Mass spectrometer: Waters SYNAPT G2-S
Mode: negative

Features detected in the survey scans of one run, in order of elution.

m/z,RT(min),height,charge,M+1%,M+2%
672.857,0.91,9.6e2,-,-,-
1030.809,0.91,6.1e2,-,-,-
991.802,0.91,4.0e2,-,-,-
174.993,0.91,3.5e2,-,-,-
854.826,0.92,1.3e3,-,-,-
786.842,0.92,1.0e3,-,-,-
158.979,0.92,7.5e2,-,-,-
530.865,0.92,7.4e2,-,-,-
666.840,0.92,7.3e2,-,-,-
396.892,0.92,5.6e2,-,-,-
598.854,0.92,5.3e2,-,-,-
462.877,0.92,5.1e2,-,-,-
250.965,0.92,3.8e2,-,-,-
114.989,0.92,3.6e2,-,-,-
888.791,0.92,3.0e2,-,-,-
618.799,0.92,2.3e2,-,-,-
102.949,0.95,1.1e3,-,-,-
102.971,0.95,3.7e2,-,-,-
178.949,0.95,3.3e2,-,-,-
284.932,0.95,3.3e2,-,-,-
208.958,0.95,3.2e2,-,-,-
86.976,0.95,3.1e2,-,-,-
187.007,0.95,2.2e2,-,-,-
180.878,0.97,1.3e3,-,-,-
330.880,0.97,1.2e3,-,-,-
150.916,0.97,1.2e3,-,-,-
164.928,0.97,4.5e2,-,-,-
184.876,0.97,4.1e2,-,-,-
368.892,0.97,3.9e2,-,-,-
245.877,1.00,3.4e2,-,-,-
397.861,1.00,3.3e2,-,-,-
439.823,1.00,2.6e2,-,-,-
271.875,1.02,5.5e2,-,-,-
140.979,1.02,3.5e2,-,-,-
417.844,1.02,3.1e2,-,-,-
236.870,1.02,2.5e2,-,-,-
167.918,1.04,3.5e2,-,-,-
407.852,1.04,2.7e2,-,-,-
321.857,1.05,7.5e2,-,-,-
461.964,1.05,5.2e2,-,-,-
507.809,1.05,4.2e2,-,-,-
436.971,1.05,2.2e2,-,-,-
157.011,1.07,6.5e2,-,-,-
347.002,1.07,6.4e2,-,-,-
348.999,1.07,3.1e2,-,-,-
323.855,1.07,2.6e2,-,-,-
465.846,1.09,2.7e2,-,-,-
151.923,1.11,3.2e2,-,-,-
475.836,1.11,2.6e2,-,-,-
227.884,1.11,2.1e2,-,-,-
166.911,1.13,1.1e3,-,-,-
226.877,1.13,7.2e2,-,-,-
421.812,1.13,3.8e2,-,-,-
322.902,1.13,3.8e2,-,-,-
529.786,1.13,2.6e2,-,-,-
596.808,1.13,2.2e2,-,-,-
379.854,1.13,2.2e2,-,-,-
528.828,1.13,2.1e2,-,-,-
316.887,1.13,2.1e2,-,-,-
398.867,1.15,1.1e3,-,-,-
282.252,1.15,2.9e2,-,-,-
244.885,1.17,7.8e2,-,-,-
291.884,1.17,3.0e2,-,-,-
476.839,1.17,2.7e2,-,-,-
322.913,1.17,2.2e2,-,-,-
317.879,1.17,2.2e2,-,-,-
148.900,1.19,6.4e2,-,-,-
360.912,1.19,6.4e2,-,-,-
444.866,1.19,4.4e2,-,-,-
262.851,1.19,2.5e2,-,-,-
416.894,1.19,2.1e2,-,-,-
434.914,1.20,4.5e2,-,-,-
654.846,1.20,3.4e2,-,-,-
324.899,1.20,2.6e2,-,-,-
376.905,1.20,2.5e2,-,-,-
634.797,1.20,2.4e2,-,-,-
376.878,1.22,2.7e2,-,-,-
660.863,1.22,2.4e2,-,-,-
557.793,1.22,2.3e2,-,-,-
256.911,1.24,3.0e2,-,-,-
592.876,1.24,3.0e2,-,-,-
390.893,1.24,2.4e2,-,-,-
178.950,1.24,2.3e2,-,-,-
478.940,1.25,3.0e2,-,-,-
597.934,1.25,2.5e2,-,-,-
400.868,1.25,2.3e2,-,-,-
139.001,1.27,5.4e2,-,-,-
498.824,1.27,3.8e2,-,-,-
262.854,1.27,2.9e2,-,-,-
180.913,1.27,2.5e2,-,-,-
404.934,1.27,2.4e2,-,-,-
262.892,1.27,2.2e2,-,-,-
132.928,1.27,2.2e2,-,-,-
206.988,1.29,1.3e3,-,-,-
274.975,1.29,8.4e2,-,-,-
228.893,1.29,5.2e2,-,-,-
342.963,1.29,4.8e2,-,-,-
410.951,1.29,4.2e2,-,-,-
392.881,1.29,3.1e2,-,-,-
158.978,1.29,3.1e2,-,-,-
240.910,1.32,9.3e2,-,-,-
602.858,1.32,2.8e2,-,-,-
161.894,1.32,2.2e2,-,-,-
372.901,1.33,2.3e2,-,-,-
262.927,1.35,3.2e2,-,-,-
722.827,1.35,2.8e2,-,-,-
444.872,1.35,2.5e2,-,-,-
610.804,1.35,2.3e2,-,-,-
290.885,1.37,3.7e2,-,-,-
388.910,1.37,2.7e2,-,-,-
320.886,1.37,2.6e2,-,-,-
430.838,1.39,6.6e2,-,-,-
440.888,1.39,3.3e2,-,-,-
234.872,1.39,3.1e2,-,-,-
656.874,1.39,3.0e2,-,-,-
408.853,1.39,2.9e2,-,-,-
155.874,1.39,2.2e2,-,-,-
502.898,1.39,2.1e2,-,-,-
592.870,1.40,3.8e2,-,-,-
329.871,1.40,2.8e2,-,-,-
196.904,1.40,2.7e2,-,-,-
528.822,1.40,2.7e2,-,-,-
379.854,1.40,2.6e2,-,-,-
256.234,1.40,2.5e2,-,-,-
612.810,1.40,2.1e2,-,-,-
154.947,1.42,5.8e2,-,-,-
368.891,1.42,2.6e2,-,-,-
686.814,1.42,2.3e2,-,-,-
627.783,1.42,2.2e2,-,-,-
534.875,1.44,4.1e2,-,-,-
385.941,1.44,2.4e2,-,-,-
476.845,1.44,2.4e2,-,-,-
618.826,1.44,2.1e2,-,-,-
244.887,1.45,7.4e2,-,-,-
382.894,1.45,7.3e2,-,-,-
195.914,1.45,5.2e2,-,-,-
466.888,1.45,3.8e2,-,-,-
392.885,1.45,3.4e2,-,-,-
150.938,1.45,2.5e2,-,-,-
258.916,1.47,3.7e2,-,-,-
524.890,1.47,3.0e2,-,-,-
490.803,1.47,2.5e2,-,-,-
728.845,1.47,2.2e2,-,-,-
181.977,1.47,2.2e2,-,-,-
184.951,1.47,2.1e2,-,-,-
254.917,1.52,9.3e2,-,-,-
244.879,1.52,4.4e2,-,-,-
314.908,1.52,4.1e2,-,-,-
492.807,1.52,2.4e2,-,-,-
300.902,1.52,2.2e2,-,-,-
416.893,1.52,2.1e2,-,-,-
195.910,1.53,5.1e2,-,-,-
351.252,1.53,2.9e2,-,-,-
341.999,1.53,2.6e2,-,-,-
192.910,1.53,2.4e2,-,-,-
242.872,1.53,2.3e2,-,-,-
316.890,1.53,2.3e2,-,-,-
520.848,1.53,2.2e2,-,-,-
460.876,1.53,2.2e2,-,-,-
534.842,1.55,8.2e2,-,-,-
390.889,1.55,3.2e2,-,-,-
228.893,1.57,6.1e2,-,-,-
634.802,1.57,3.3e2,-,-,-
440.883,1.57,2.9e2,-,-,-
458.878,1.57,2.9e2,-,-,-
274.881,1.57,2.1e2,-,-,-
529.790,1.59,3.5e2,-,-,-
362.851,1.59,3.4e2,-,-,-
466.860,1.59,3.3e2,-,-,-
428.898,1.60,4.5e2,-,-,-
528.860,1.60,3.6e2,-,-,-
489.798,1.60,3.2e2,-,-,-
660.860,1.60,2.9e2,-,-,-
332.879,1.60,2.5e2,-,-,-
241.884,1.60,2.1e2,-,-,-
232.925,1.62,3.4e2,-,-,-
512.848,1.62,2.7e2,-,-,-
210.905,1.62,2.2e2,-,-,-
388.912,1.64,3.0e2,-,-,-
165.903,1.64,2.3e2,-,-,-
444.867,1.65,4.6e2,-,-,-
498.827,1.65,3.9e2,-,-,-
341.866,1.65,3.6e2,-,-,-
417.844,1.65,3.5e2,-,-,-
421.810,1.65,3.3e2,-,-,-
466.854,1.68,6.5e2,-,-,-
654.848,1.68,4.6e2,-,-,-
376.885,1.68,3.4e2,-,-,-
227.884,1.68,3.0e2,-,-,-
592.873,1.70,4.6e2,-,-,-
308.896,1.70,3.0e2,-,-,-
340.864,1.70,2.9e2,-,-,-
286.844,1.70,2.6e2,-,-,-
322.915,1.70,2.4e2,-,-,-
236.869,1.72,2.6e2,-,-,-
596.812,1.72,2.4e2,-,-,-
226.965,1.72,2.1e2,-,-,-
397.859,1.73,4.2e2,-,-,-
322.858,1.73,2.8e2,-,-,-
442.894,1.75,2.8e2,-,-,-
526.866,1.75,2.7e2,-,-,-
374.905,1.75,2.4e2,-,-,-
496.886,1.75,2.2e2,-,-,-
728.849,1.75,2.1e2,-,-,-
466.888,1.77,3.8e2,-,-,-
660.861,1.77,3.7e2,-,-,-
566.817,1.77,3.1e2,-,-,-
292.926,1.79,7.1e2,-,-,-
340.868,1.79,4.1e2,-,-,-
246.920,1.79,2.5e2,-,-,-
284.267,1.79,2.5e2,-,-,-
216.944,1.79,2.4e2,-,-,-
678.796,1.79,2.3e2,-,-,-
528.864,1.79,2.2e2,-,-,-
376.875,1.80,3.5e2,-,-,-
502.901,1.80,3.3e2,-,-,-
237.871,1.80,2.8e2,-,-,-
390.888,1.80,2.6e2,-,-,-
488.893,1.80,2.3e2,-,-,-
435.854,1.82,4.3e2,-,-,-
322.867,1.82,3.1e2,-,-,-
508.875,1.82,3.0e2,-,-,-
330.914,1.84,5.3e2,-,-,-
476.844,1.84,2.7e2,-,-,-
329.872,1.87,4.3e2,-,-,-
372.901,1.87,2.6e2,-,-,-
261.890,1.87,2.5e2,-,-,-
494.908,1.87,2.4e2,-,-,-
349.235,1.88,2.5e2,-,-,-
250.964,1.88,2.5e2,-,-,-
86.976,1.88,2.3e2,-,-,-
390.895,1.90,2.5e2,-,-,-
300.902,1.90,2.4e2,-,-,-
248.899,1.92,3.3e2,-,-,-
482.851,1.92,2.3e2,-,-,-
276.948,1.92,2.3e2,-,-,-
328.902,1.92,2.2e2,-,-,-
656.890,1.93,3.5e2,-,-,-
308.917,1.93,2.3e2,-,-,-
597.776,1.93,2.3e2,-,-,-
602.860,1.93,2.2e2,-,-,-
399.833,1.93,2.2e2,-,-,-
598.850,1.93,2.2e2,-,-,-
566.811,1.97,4.1e2,-,-,-
510.883,1.97,2.3e2,-,-,-
271.875,1.99,6.1e2,-,-,-
158.979,1.99,2.8e2,-,-,-
602.818,1.99,2.3e2,-,-,-
385.872,2.00,4.2e2,-,-,-
221.005,2.00,2.5e2,-,-,-
160.893,2.05,4.1e2,-,-,-
421.815,2.05,3.4e2,-,-,-
494.910,2.05,2.3e2,-,-,-
680.797,2.05,2.2e2,-,-,-
526.867,2.07,3.3e2,-,-,-
341.865,2.07,3.2e2,-,-,-
323.218,2.07,2.6e2,-,-,-
854.722,2.08,2.4e2,-,-,-
544.826,2.08,2.3e2,-,-,-
322.914,2.08,2.2e2,-,-,-
367.862,2.10,3.4e2,-,-,-
390.894,2.10,2.9e2,-,-,-
556.880,2.10,2.3e2,-,-,-
528.824,2.12,3.4e2,-,-,-
181.976,2.12,3.0e2,-,-,-
576.863,2.12,2.8e2,-,-,-
160.922,2.12,2.4e2,-,-,-
520.868,2.12,2.1e2,-,-,-
580.837,2.13,3.1e2,-,-,-
439.821,2.13,2.3e2,-,-,-
225.870,2.15,3.1e2,-,-,-
324.897,2.15,2.7e2,-,-,-
644.847,2.15,2.5e2,-,-,-
512.852,2.17,3.9e2,-,-,-
384.877,2.17,2.8e2,-,-,-
557.790,2.17,2.4e2,-,-,-
317.879,2.17,2.4e2,-,-,-
245.878,2.17,2.4e2,-,-,-
245.043,2.17,2.2e2,-,-,-
648.829,2.19,2.8e2,-,-,-
519.870,2.19,2.1e2,-,-,-
322.903,2.20,5.5e2,-,-,-
254.927,2.20,3.3e2,-,-,-
602.860,2.20,2.8e2,-,-,-
544.827,2.20,2.1e2,-,-,-
340.867,2.23,5.1e2,-,-,-
566.813,2.23,3.7e2,-,-,-
497.817,2.23,2.9e2,-,-,-
239.871,2.23,2.7e2,-,-,-
376.905,2.23,2.6e2,-,-,-
398.898,2.25,5.5e2,-,-,-
582.780,2.25,2.4e2,-,-,-
452.864,2.27,2.8e2,-,-,-
240.929,2.27,2.5e2,-,-,-
243.947,2.27,2.3e2,-,-,-
250.965,2.27,2.1e2,-,-,-
322.862,2.28,3.8e2,-,-,-
196.921,2.28,2.5e2,-,-,-
670.809,2.32,2.8e2,-,-,-
241.884,2.32,2.3e2,-,-,-
460.842,2.32,2.2e2,-,-,-
390.890,2.33,2.7e2,-,-,-
417.845,2.33,2.6e2,-,-,-
148.957,2.33,2.2e2,-,-,-
654.839,2.35,4.1e2,-,-,-
228.893,2.35,3.9e2,-,-,-
362.852,2.35,2.8e2,-,-,-
365.888,2.37,2.4e2,-,-,-
258.916,2.39,3.3e2,-,-,-
692.832,2.39,2.1e2,-,-,-
218.982,2.41,2.5e2,-,-,-
489.801,2.45,4.5e2,-,-,-
358.875,2.45,4.3e2,-,-,-
421.810,2.48,4.6e2,-,-,-
435.855,2.48,4.1e2,-,-,-
686.816,2.48,3.7e2,-,-,-
156.895,2.48,2.7e2,-,-,-
195.914,2.48,2.6e2,-,-,-
384.873,2.48,2.5e2,-,-,-
407.849,2.50,3.8e2,-,-,-
732.818,2.50,2.2e2,-,-,-
287.890,2.50,2.1e2,-,-,-
397.859,2.52,4.0e2,-,-,-
316.881,2.52,2.2e2,-,-,-
619.921,2.52,2.2e2,-,-,-
151.923,2.53,4.8e2,-,-,-
244.883,2.53,4.7e2,-,-,-
290.887,2.53,3.7e2,-,-,-
399.834,2.53,2.3e2,-,-,-
664.828,2.53,2.3e2,-,-,-
451.882,2.53,2.2e2,-,-,-
786.738,2.55,2.7e2,-,-,-
461.802,2.55,2.3e2,-,-,-
534.878,2.57,4.8e2,-,-,-
322.910,2.57,3.0e2,-,-,-
544.826,2.57,2.9e2,-,-,-
323.860,2.60,2.2e2,-,-,-
602.828,2.61,4.9e2,-,-,-
303.846,2.61,4.8e2,-,-,-
230.956,2.61,2.8e2,-,-,-
347.221,2.63,2.6e2,-,-,-
297.899,2.63,2.6e2,-,-,-
604.869,2.63,2.3e2,-,-,-
308.099,2.65,3.6e2,-,-,-
465.847,2.65,3.1e2,-,-,-
466.858,2.65,3.0e2,-,-,-
384.874,2.65,2.6e2,-,-,-
322.863,2.67,4.1e2,-,-,-
390.896,2.67,2.8e2,-,-,-
248.899,2.67,2.7e2,-,-,-
521.912,2.67,2.6e2,-,-,-
565.803,2.67,2.4e2,-,-,-
435.849,2.67,2.2e2,-,-,-
132.927,2.67,2.2e2,-,-,-
716.752,2.67,2.1e2,-,-,-
330.915,2.68,5.0e2,-,-,-
195.912,2.68,4.8e2,-,-,-
176.929,2.68,3.6e2,-,-,-
596.848,2.68,3.5e2,-,-,-
160.892,2.68,3.0e2,-,-,-
528.854,2.68,2.7e2,-,-,-
460.836,2.68,2.1e2,-,-,-
186.929,2.70,7.8e2,-,-,-
458.878,2.70,3.2e2,-,-,-
502.898,2.70,3.0e2,-,-,-
724.870,2.72,3.8e2,-,-,-
578.865,2.72,2.6e2,-,-,-
240.931,2.72,2.4e2,-,-,-
442.894,2.73,3.1e2,-,-,-
732.788,2.73,2.5e2,-,-,-
597.778,2.73,2.4e2,-,-,-
422.817,2.73,2.4e2,-,-,-
102.957,2.75,5.0e2,-,-,-
482.854,2.75,3.0e2,-,-,-
145.931,2.75,2.1e2,-,-,-
289.885,2.78,1.1e3,-,-,-
650.867,2.78,3.9e2,-,-,-
716.809,2.78,2.3e2,-,-,-
323.855,2.78,2.3e2,-,-,-
379.921,2.80,3.9e2,-,-,-
160.922,2.80,3.1e2,-,-,-
602.819,2.80,2.7e2,-,-,-
261.891,2.80,2.3e2,-,-,-
239.871,2.80,2.3e2,-,-,-
349.236,2.80,2.2e2,-,-,-
244.887,2.81,6.3e2,-,-,-
254.926,2.81,4.0e2,-,-,-
417.844,2.81,3.2e2,-,-,-
262.853,2.81,2.4e2,-,-,-
408.854,2.81,2.4e2,-,-,-
598.853,2.81,2.1e2,-,-,-
565.806,2.81,2.1e2,-,-,-
242.873,2.81,2.1e2,-,-,-
634.800,2.83,2.5e2,-,-,-
476.843,2.83,2.3e2,-,-,-
498.828,2.85,3.5e2,-,-,-
475.836,2.85,3.2e2,-,-,-
680.800,2.85,2.4e2,-,-,-
510.879,2.85,2.3e2,-,-,-
648.824,2.85,2.3e2,-,-,-
